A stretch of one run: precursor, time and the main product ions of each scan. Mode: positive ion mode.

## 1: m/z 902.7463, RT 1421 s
81.071, 0.039
95.086, 0.038
109.102, 0.042
111.118, 0.038
184.074, 0.229
266.285, 0.257
284.295, 0.548
285.299, 0.118
294.317, 0.170
302.303, 0.133
312.326, 0.338
313.330, 0.081
330.337, 0.087
768.754, 0.148
769.763, 0.101
786.770, 1.000
787.773, 0.635
804.778, 0.194
805.777, 0.162

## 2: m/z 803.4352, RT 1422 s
57.071, 0.032
57.977, 0.031
81.071, 0.031
83.086, 0.038
89.060, 0.060
95.087, 0.037
97.102, 0.044
184.074, 1.000
282.966, 0.151
284.967, 0.049
329.158, 0.035
337.180, 0.073
355.192, 0.045
465.170, 0.039
575.508, 0.039
577.518, 0.063
603.536, 0.038
615.535, 0.138
631.489, 0.043

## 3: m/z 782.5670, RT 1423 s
86.097, 0.099
95.086, 0.049
146.982, 0.405
184.073, 1.000
195.003, 0.103
196.003, 0.046
313.275, 0.082
339.375, 0.046
366.174, 0.045
374.434, 0.053
493.696, 0.044
577.518, 0.075
592.538, 0.225
599.502, 0.245
756.443, 0.058

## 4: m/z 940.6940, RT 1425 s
72.081, 0.073
184.073, 0.597
311.329, 0.062
940.700, 1.000

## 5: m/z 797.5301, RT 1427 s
56.925, 0.034
72.082, 0.184
73.029, 0.041
184.074, 0.750
195.003, 1.000
209.015, 0.040
349.113, 0.046
536.495, 0.051
625.514, 0.051

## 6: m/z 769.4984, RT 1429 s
72.082, 0.061
89.060, 0.035
184.074, 0.101
195.003, 1.000
575.504, 0.123
579.529, 0.108
597.486, 0.036

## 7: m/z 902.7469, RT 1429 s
81.070, 0.032
86.097, 0.046
92.041, 0.105
95.086, 0.056
97.102, 0.031
111.117, 0.033
164.855, 0.034
184.074, 0.271
266.285, 0.228
284.294, 0.502
285.299, 0.056
294.317, 0.145
302.305, 0.211
312.327, 0.338
330.338, 0.046
451.991, 0.037
463.562, 0.041
496.190, 0.037
692.534, 0.042
768.762, 0.054
769.766, 0.066
786.770, 1.000
787.775, 0.595
804.782, 0.125
805.780, 0.135

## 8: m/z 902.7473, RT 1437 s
86.097, 0.117
92.041, 0.200
154.872, 0.060
184.074, 0.435
266.285, 0.200
275.990, 0.078
284.296, 0.611
285.299, 0.076
294.316, 0.071
302.308, 0.092
312.326, 0.404
324.104, 0.076
768.758, 0.228
786.769, 1.000
787.776, 0.540
804.775, 0.087
805.781, 0.098

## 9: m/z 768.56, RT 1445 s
86.097, 0.039
184.074, 0.222
195.003, 1.000
575.504, 0.135
577.516, 0.070
578.523, 0.437
579.521, 0.148
597.487, 0.038

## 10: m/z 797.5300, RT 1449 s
110.071, 0.048
120.988, 0.043
184.073, 0.591
195.003, 1.000
336.238, 0.073
339.291, 0.084
546.877, 0.093
595.682, 0.098
659.322, 0.105
716.860, 0.095

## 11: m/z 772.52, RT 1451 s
72.082, 0.044
86.097, 0.056
107.145, 0.031
184.074, 0.283
195.003, 1.000
196.007, 0.038
197.009, 0.036
417.833, 0.030
431.171, 0.034
577.516, 0.126
599.492, 0.037

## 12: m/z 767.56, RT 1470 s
66.917, 0.033
83.086, 0.044
86.097, 0.093
95.087, 0.061
109.102, 0.049
152.168, 0.038
153.097, 0.042
184.073, 0.389
265.255, 0.042
314.343, 0.043
540.363, 0.046
577.520, 1.000
578.525, 0.511
579.526, 0.068

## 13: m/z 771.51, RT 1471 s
184.074, 0.117
195.003, 1.000
196.007, 0.036
577.518, 0.126
598.490, 0.039
716.831, 0.035

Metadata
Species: Nostoc punctiforme
Acquired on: Q Exactive
Study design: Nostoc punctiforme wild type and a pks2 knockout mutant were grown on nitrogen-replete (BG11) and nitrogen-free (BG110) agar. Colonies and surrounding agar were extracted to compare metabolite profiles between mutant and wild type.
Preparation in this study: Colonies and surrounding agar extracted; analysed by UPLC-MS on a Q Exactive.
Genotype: wild type
Strain: ATCC 29133 (PCC 73102)
Data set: Nostoc punctiforme ATCC 29133
MassIVE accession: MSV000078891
